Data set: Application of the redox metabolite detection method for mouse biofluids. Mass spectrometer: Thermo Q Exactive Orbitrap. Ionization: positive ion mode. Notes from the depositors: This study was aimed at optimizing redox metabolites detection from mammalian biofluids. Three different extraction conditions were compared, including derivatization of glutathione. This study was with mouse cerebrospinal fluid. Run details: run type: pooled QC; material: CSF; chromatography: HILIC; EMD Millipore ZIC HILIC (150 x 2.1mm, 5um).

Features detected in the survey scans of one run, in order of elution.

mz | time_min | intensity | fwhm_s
712.998 | 10.89 | 2.8e4 | 13
415.211 | 10.89 | 2.3e4 | 20
217.107 | 10.89 | 2.2e4 | 24
203.183 | 10.89 | 2.0e4 | 20
227.200 | 10.89 | 1.8e4 | 9
91.054 | 10.89 | 1.3e4 | 13
284.196 | 10.92 | 5.0e4 | 46
728.965 | 10.92 | 4.4e4 | 13
200.040 | 10.92 | 4.1e4 | 28
240.032 | 10.92 | 3.4e4 | 39
241.067 | 10.92 | 2.9e4 | 20
387.064 | 10.92 | 2.8e4 | 20
685.201 | 10.92 | 2.7e4 | 50
349.087 | 10.92 | 1.8e4 | 13
526.961 | 10.96 | 3.2e4 | 20
241.154 | 10.96 | 2.4e4 | 94
215.164 | 10.96 | 2.4e4 | 31
438.378 | 10.96 | 2.3e4 | 11
120.044 | 10.96 | 2.2e4 | 46
145.170 | 10.96 | 2.1e4 | 18
116.002 | 10.96 | 1.8e4 | 9
389.080 | 11.00 | 3.7e4 | 24
221.998 | 11.00 | 2.8e4 | 13
79.021 | 11.00 | 1.9e4 | 18
191.128 | 11.00 | 1.9e4 | 33
292.972 | 11.03 | 4.1e4 | 39
190.050 | 11.03 | 2.8e4 | 46
391.044 | 11.03 | 2.5e4 | 20
327.252 | 11.03 | 2.4e4 | 44
396.915 | 11.03 | 2.3e4 | 13
210.061 | 11.03 | 1.8e4 | 20
372.940 | 11.03 | 1.7e4 | 18
140.118 | 11.03 | 1.6e4 | 9
150.091 | 11.03 | 1.1e4 | 9
313.066 | 11.07 | 2.4e4 | 20
178.122 | 11.07 | 2.4e4 | 39
372.951 | 11.07 | 2.4e4 | 11
182.012 | 11.07 | 2.0e4 | 18
262.165 | 11.07 | 1.9e4 | 11
244.190 | 11.07 | 1.8e4 | 15
437.345 | 11.07 | 1.5e4 | 11
202.990 | 11.11 | 3.9e4 | 39
759.219 | 11.11 | 2.1e4 | 55
129.091 | 11.11 | 2.0e4 | 9
760.217 | 11.11 | 2.0e4 | 13
240.142 | 11.11 | 1.9e4 | 28
326.146 | 11.11 | 1.8e4 | 24
182.024 | 11.11 | 1.6e4 | 15
142.969 | 11.11 | 1.6e4 | 9
163.112 | 11.11 | 1.5e4 | 15
187.133 | 11.11 | 1.5e4 | 9
180.044 | 11.14 | 2.9e4 | 83
90.091 | 11.14 | 2.6e4 | 81
380.938 | 11.14 | 2.4e4 | 9
120.089 | 11.14 | 2.3e4 | 53
312.167 | 11.14 | 2.3e4 | 44
184.181 | 11.14 | 1.9e4 | 37
314.146 | 11.14 | 1.9e4 | 15
151.075 | 11.14 | 1.8e4 | 18
198.112 | 11.14 | 1.8e4 | 20
230.139 | 11.14 | 1.8e4 | 15
405.299 | 11.14 | 1.6e4 | 9
435.300 | 11.14 | 1.6e4 | 13
218.984 | 11.14 | 1.4e4 | 11
296.956 | 11.18 | 3.6e4 | 42
314.967 | 11.18 | 3.3e4 | 31
532.383 | 11.18 | 3.0e4 | 90
173.165 | 11.18 | 2.9e4 | 57
83.060 | 11.18 | 2.9e4 | 59
330.932 | 11.18 | 2.5e4 | 42
424.363 | 11.18 | 2.3e4 | 22
166.064 | 11.18 | 2.2e4 | 55
493.349 | 11.18 | 2.1e4 | 18
157.086 | 11.18 | 2.0e4 | 9
183.138 | 11.18 | 2.0e4 | 22
159.157 | 11.18 | 1.7e4 | 18
111.055 | 11.18 | 1.5e4 | 11
214.032 | 11.22 | 2.8e4 | 33
115.075 | 11.22 | 2.5e4 | 24
415.042 | 11.22 | 2.3e4 | 33
252.123 | 11.22 | 2.3e4 | 42
217.107 | 11.22 | 2.2e4 | 31
362.210 | 11.22 | 2.0e4 | 26
415.211 | 11.22 | 2.0e4 | 18
237.169 | 11.22 | 2.0e4 | 50
620.435 | 11.22 | 1.9e4 | 9
128.071 | 11.22 | 1.8e4 | 26
148.025 | 11.25 | 2.5e4 | 33
118.086 | 11.25 | 2.4e4 | 77
145.122 | 11.25 | 2.1e4 | 13
172.097 | 11.25 | 2.0e4 | 24
526.431 | 11.25 | 1.9e4 | 28
223.096 | 11.25 | 1.8e4 | 9
197.117 | 11.25 | 1.7e4 | 11
140.118 | 11.25 | 1.6e4 | 11
275.978 | 11.25 | 1.5e4 | 15
220.133 | 11.25 | 1.3e4 | 13
102.091 | 11.29 | 3.1e4 | 66
226.936 | 11.29 | 2.2e4 | 22
280.162 | 11.29 | 2.2e4 | 42
261.120 | 11.29 | 2.2e4 | 15
296.926 | 11.29 | 2.1e4 | 22
557.245 | 11.29 | 2.0e4 | 33
304.299 | 11.29 | 1.5e4 | 9
358.980 | 11.29 | 1.4e4 | 9
283.957 | 11.33 | 2.6e4 | 20
105.110 | 11.33 | 2.4e4 | 22
189.148 | 11.33 | 2.3e4 | 53
550.217 | 11.33 | 2.0e4 | 11
482.404 | 11.33 | 2.0e4 | 24
156.077 | 11.33 | 1.4e4 | 9
155.047 | 11.33 | 1.3e4 | 11
204.087 | 11.36 | 3.1e4 | 116
832.237 | 11.36 | 2.3e4 | 13
116.002 | 11.36 | 2.1e4 | 22
137.096 | 11.36 | 1.9e4 | 22
476.394 | 11.36 | 1.9e4 | 11
212.164 | 11.36 | 1.5e4 | 15
166.046 | 11.36 | 1.4e4 | 13
124.041 | 11.40 | 3.0e4 | 83
521.380 | 11.40 | 2.7e4 | 37
316.188 | 11.40 | 2.7e4 | 18
236.897 | 11.40 | 2.4e4 | 24
274.910 | 11.40 | 2.3e4 | 26
210.196 | 11.40 | 2.3e4 | 20
196.105 | 11.40 | 2.3e4 | 24
217.950 | 11.40 | 2.3e4 | 22
234.149 | 11.40 | 1.7e4 | 11
126.091 | 11.40 | 1.7e4 | 9
191.128 | 11.40 | 1.5e4 | 22
170.117 | 11.40 | 1.5e4 | 22
268.893 | 11.43 | 3.2e4 | 18
129.091 | 11.43 | 2.3e4 | 20
297.960 | 11.43 | 2.2e4 | 28
183.138 | 11.43 | 2.2e4 | 18
664.461 | 11.43 | 2.0e4 | 9
136.062 | 11.43 | 2.0e4 | 11
251.046 | 11.43 | 1.9e4 | 46
213.185 | 11.43 | 1.8e4 | 9
396.915 | 11.43 | 1.7e4 | 13
91.054 | 11.43 | 1.6e4 | 11
297.082 | 11.43 | 1.6e4 | 11
224.185 | 11.43 | 1.3e4 | 9
166.107 | 11.43 | 1.3e4 | 13
331.011 | 11.43 | 1.2e4 | 9
173.117 | 11.43 | 1.1e4 | 11
234.917 | 11.47 | 5.5e4 | 31
374.903 | 11.47 | 3.6e4 | 26
255.008 | 11.47 | 2.4e4 | 46
278.268 | 11.47 | 2.3e4 | 33
117.102 | 11.47 | 2.0e4 | 35
195.974 | 11.47 | 2.0e4 | 24
87.044 | 11.47 | 1.8e4 | 11
137.025 | 11.47 | 1.7e4 | 28
237.169 | 11.47 | 1.4e4 | 9
137.132 | 11.47 | 1.4e4 | 9
141.066 | 11.47 | 1.3e4 | 9
268.190 | 11.51 | 2.6e4 | 77
98.984 | 11.54 | 4.2e4 | 42
211.169 | 11.54 | 2.6e4 | 59
448.349 | 11.54 | 2.0e4 | 33
493.349 | 11.54 | 2.0e4 | 9
133.101 | 11.54 | 1.7e4 | 11
187.133 | 11.54 | 1.5e4 | 26
294.227 | 11.58 | 2.7e4 | 127
332.999 | 11.58 | 2.5e4 | 24
178.122 | 11.58 | 2.3e4 | 11
203.183 | 11.58 | 2.2e4 | 11
759.219 | 11.58 | 2.1e4 | 24
136.076 | 11.58 | 1.5e4 | 15
196.941 | 11.62 | 5.5e4 | 18
364.098 | 11.62 | 4.0e4 | 20
174.998 | 11.62 | 3.0e4 | 57
125.038 | 11.62 | 2.9e4 | 20
409.183 | 11.62 | 2.0e4 | 15
252.029 | 11.62 | 1.9e4 | 9
174.946 | 11.62 | 1.9e4 | 9
157.086 | 11.62 | 1.8e4 | 37
350.326 | 11.62 | 1.7e4 | 9
257.967 | 11.62 | 1.5e4 | 15
230.916 | 11.65 | 5.4e4 | 18
231.950 | 11.65 | 5.3e4 | 18
191.958 | 11.65 | 4.4e4 | 15
134.966 | 11.65 | 4.4e4 | 13
347.071 | 11.65 | 3.3e4 | 15
215.973 | 11.65 | 2.8e4 | 18
169.133 | 11.65 | 2.5e4 | 46
281.953 | 11.65 | 2.5e4 | 11
415.211 | 11.65 | 2.2e4 | 53
203.143 | 11.65 | 2.2e4 | 42
261.121 | 11.65 | 2.1e4 | 13
526.431 | 11.65 | 2.0e4 | 9
166.097 | 11.65 | 1.9e4 | 33
304.299 | 11.65 | 1.9e4 | 11
116.107 | 11.65 | 1.8e4 | 11
287.957 | 11.65 | 1.8e4 | 9
150.091 | 11.65 | 1.5e4 | 9
336.310 | 11.65 | 1.4e4 | 9
190.924 | 11.69 | 4.9e4 | 18
211.002 | 11.69 | 4.0e4 | 15
247.056 | 11.69 | 3.9e4 | 18
195.025 | 11.69 | 3.7e4 | 15
268.925 | 11.69 | 3.6e4 | 13
572.487 | 11.69 | 3.6e4 | 35
214.939 | 11.69 | 3.5e4 | 18
172.922 | 11.69 | 3.1e4 | 15
209.968 | 11.69 | 2.9e4 | 11
620.434 | 11.69 | 2.5e4 | 28
155.118 | 11.69 | 2.3e4 | 33
150.931 | 11.69 | 2.2e4 | 13
438.378 | 11.69 | 2.2e4 | 24
268.912 | 11.69 | 2.1e4 | 11
488.358 | 11.69 | 2.1e4 | 11
208.934 | 11.69 | 2.1e4 | 15
151.075 | 11.69 | 2.0e4 | 11
111.055 | 11.69 | 1.9e4 | 31
539.163 | 11.69 | 1.8e4 | 26
137.025 | 11.69 | 1.4e4 | 15
280.162 | 11.73 | 2.8e4 | 15
296.888 | 11.73 | 2.4e4 | 20
251.070 | 11.73 | 2.3e4 | 31
165.091 | 11.73 | 2.1e4 | 13
366.066 | 11.73 | 2.0e4 | 15
159.065 | 11.73 | 1.8e4 | 15
158.117 | 11.73 | 1.7e4 | 28
141.066 | 11.73 | 1.2e4 | 11
120.044 | 11.76 | 2.5e4 | 70
602.019 | 11.76 | 2.5e4 | 15
121.101 | 11.76 | 1.9e4 | 11
145.122 | 11.76 | 1.6e4 | 11
613.158 | 11.80 | 3.1e4 | 13
244.023 | 11.80 | 2.6e4 | 20
221.138 | 11.80 | 1.5e4 | 11
240.956 | 11.84 | 5.5e4 | 15
198.896 | 11.84 | 3.0e4 | 11
182.190 | 11.84 | 2.9e4 | 72
180.894 | 11.84 | 2.9e4 | 22
136.062 | 11.84 | 2.8e4 | 66
686.199 | 11.84 | 2.4e4 | 72
327.252 | 11.84 | 2.2e4 | 9
332.005 | 11.84 | 2.2e4 | 39
109.101 | 11.84 | 2.2e4 | 55
116.002 | 11.84 | 2.1e4 | 20
196.105 | 11.84 | 2.0e4 | 44
154.086 | 11.84 | 1.7e4 | 33
220.199 | 11.84 | 1.6e4 | 20
262.887 | 11.87 | 5.6e4 | 13
204.913 | 11.87 | 5.4e4 | 18
239.922 | 11.87 | 5.2e4 | 18
260.001 | 11.87 | 4.9e4 | 18
224.979 | 11.87 | 4.1e4 | 15
218.974 | 11.87 | 3.7e4 | 15
284.869 | 11.87 | 3.2e4 | 11
223.945 | 11.87 | 3.2e4 | 18
183.965 | 11.87 | 3.0e4 | 15
125.037 | 11.87 | 2.5e4 | 9
185.117 | 11.87 | 2.2e4 | 81
222.911 | 11.87 | 2.0e4 | 11
236.985 | 11.87 | 1.9e4 | 13
210.196 | 11.87 | 1.8e4 | 11
293.174 | 11.87 | 1.7e4 | 11
182.024 | 11.87 | 1.7e4 | 11
550.217 | 11.87 | 1.6e4 | 11
238.888 | 11.91 | 4.1e4 | 18
79.021 | 11.91 | 2.6e4 | 33
237.169 | 11.91 | 2.4e4 | 66
156.077 | 11.91 | 1.9e4 | 15
133.101 | 11.91 | 1.7e4 | 11
203.150 | 11.95 | 2.9e4 | 24
492.404 | 11.95 | 2.4e4 | 66
185.092 | 11.95 | 2.3e4 | 96
247.226 | 11.95 | 2.3e4 | 9
252.123 | 11.95 | 2.2e4 | 22
136.076 | 11.95 | 2.0e4 | 11
181.122 | 11.95 | 2.0e4 | 11
178.123 | 11.95 | 1.9e4 | 11
251.046 | 11.95 | 1.9e4 | 13
326.146 | 11.95 | 1.7e4 | 35
364.098 | 11.98 | 3.3e4 | 15
203.183 | 11.98 | 2.1e4 | 35
482.404 | 11.98 | 1.9e4 | 9
448.290 | 12.02 | 1.9e4 | 9
125.060 | 12.02 | 1.4e4 | 9
476.198 | 12.02 | 1.4e4 | 9
138.091 | 12.06 | 3.3e4 | 9
229.235 | 12.06 | 2.7e4 | 105
159.065 | 12.06 | 2.6e4 | 11
236.998 | 12.06 | 2.6e4 | 18
126.091 | 12.06 | 2.4e4 | 11
278.268 | 12.06 | 2.2e4 | 28
212.164 | 12.06 | 1.9e4 | 11
280.983 | 12.06 | 1.7e4 | 13
121.101 | 12.06 | 1.6e4 | 15
118.065 | 12.06 | 1.5e4 | 13
174.112 | 12.06 | 1.4e4 | 9
138.055 | 12.09 | 2.7e4 | 64
297.057 | 12.09 | 2.5e4 | 18
327.077 | 12.09 | 2.5e4 | 61
173.165 | 12.09 | 2.2e4 | 24
383.904 | 12.09 | 2.2e4 | 22
116.053 | 12.09 | 2.1e4 | 13
157.028 | 12.09 | 2.1e4 | 81
620.435 | 12.09 | 2.1e4 | 20
252.159 | 12.09 | 1.8e4 | 31
539.163 | 12.09 | 1.8e4 | 11
235.154 | 12.09 | 1.6e4 | 9
344.892 | 12.09 | 1.2e4 | 9
131.085 | 12.13 | 3.1e4 | 37
223.096 | 12.13 | 2.5e4 | 72
166.064 | 12.13 | 2.5e4 | 44
239.127 | 12.13 | 1.8e4 | 48
168.138 | 12.13 | 1.7e4 | 24
116.071 | 12.13 | 1.6e4 | 13
308.279 | 12.13 | 1.5e4 | 11
284.991 | 12.13 | 1.4e4 | 13
343.912 | 12.16 | 2.1e4 | 11
312.167 | 12.16 | 2.1e4 | 18
182.024 | 12.16 | 1.8e4 | 33
128.071 | 12.16 | 1.7e4 | 20
396.915 | 12.16 | 1.6e4 | 9
164.103 | 12.20 | 3.0e4 | 24
316.188 | 12.20 | 2.9e4 | 31
200.201 | 12.20 | 2.5e4 | 9
362.211 | 12.20 | 2.1e4 | 22
296.984 | 12.20 | 2.0e4 | 9
120.089 | 12.20 | 2.0e4 | 39
215.164 | 12.20 | 1.9e4 | 13
200.172 | 12.20 | 1.7e4 | 31
278.903 | 12.20 | 1.3e4 | 15
318.966 | 12.24 | 3.9e4 | 22
320.000 | 12.24 | 3.1e4 | 24
302.989 | 12.24 | 2.6e4 | 15
121.086 | 12.24 | 2.0e4 | 13
166.046 | 12.24 | 2.0e4 | 13
482.405 | 12.24 | 1.5e4 | 11
382.876 | 12.24 | 1.4e4 | 9
314.146 | 12.27 | 2.4e4 | 9
163.112 | 12.27 | 2.3e4 | 22
118.068 | 12.27 | 1.9e4 | 37
261.121 | 12.27 | 1.8e4 | 31
220.925 | 12.27 | 1.7e4 | 13
166.107 | 12.27 | 1.6e4 | 28
539.163 | 12.27 | 1.6e4 | 11
115.075 | 12.27 | 1.5e4 | 15
125.038 | 12.31 | 2.8e4 | 42
121.040 | 12.31 | 2.4e4 | 74
210.196 | 12.31 | 1.9e4 | 13
405.299 | 12.31 | 1.7e4 | 22
187.133 | 12.31 | 1.7e4 | 22
305.268 | 12.31 | 1.5e4 | 18
157.086 | 12.35 | 2.6e4 | 33
759.219 | 12.35 | 2.3e4 | 42
415.042 | 12.35 | 2.0e4 | 22
126.091 | 12.35 | 2.0e4 | 9
251.070 | 12.35 | 1.8e4 | 9
181.159 | 12.35 | 1.4e4 | 11
242.914 | 12.38 | 2.5e4 | 26
181.122 | 12.38 | 2.2e4 | 53
280.983 | 12.38 | 2.1e4 | 9
129.091 | 12.38 | 2.0e4 | 24
87.044 | 12.38 | 1.8e4 | 20
250.891 | 12.38 | 1.7e4 | 15
137.096 | 12.38 | 1.7e4 | 22
832.238 | 12.38 | 1.4e4 | 9
218.948 | 12.38 | 1.3e4 | 9
195.974 | 12.42 | 2.8e4 | 22
217.107 | 12.42 | 2.3e4 | 37
260.912 | 12.42 | 2.3e4 | 18
122.096 | 12.42 | 2.1e4 | 42
79.021 | 12.42 | 2.1e4 | 33
183.138 | 12.42 | 1.9e4 | 46
196.980 | 12.42 | 1.6e4 | 28
187.096 | 12.42 | 1.5e4 | 9
154.086 | 12.42 | 1.4e4 | 9
197.154 | 12.46 | 3.0e4 | 33
304.936 | 12.46 | 2.4e4 | 46
576.409 | 12.46 | 2.4e4 | 11
191.128 | 12.46 | 2.1e4 | 9
184.920 | 12.46 | 1.9e4 | 11
155.118 | 12.46 | 1.9e4 | 18
196.133 | 12.46 | 1.7e4 | 11
118.086 | 12.46 | 1.7e4 | 18
164.930 | 12.49 | 4.1e4 | 136
185.117 | 12.49 | 3.3e4 | 11
136.076 | 12.49 | 2.6e4 | 66
90.091 | 12.49 | 2.5e4 | 28
117.102 | 12.49 | 1.8e4 | 15
297.057 | 12.49 | 1.8e4 | 15
482.404 | 12.49 | 1.6e4 | 9
155.982 | 12.49 | 1.2e4 | 11
183.174 | 12.49 | 1.1e4 | 9
98.984 | 12.53 | 3.4e4 | 61
193.122 | 12.53 | 2.9e4 | 158
200.164 | 12.53 | 2.7e4 | 59
124.041 | 12.53 | 2.6e4 | 46
759.219 | 12.53 | 2.5e4 | 88
115.075 | 12.53 | 2.4e4 | 37
213.185 | 12.53 | 2.4e4 | 26
193.159 | 12.53 | 2.2e4 | 15
138.055 | 12.53 | 2.2e4 | 15
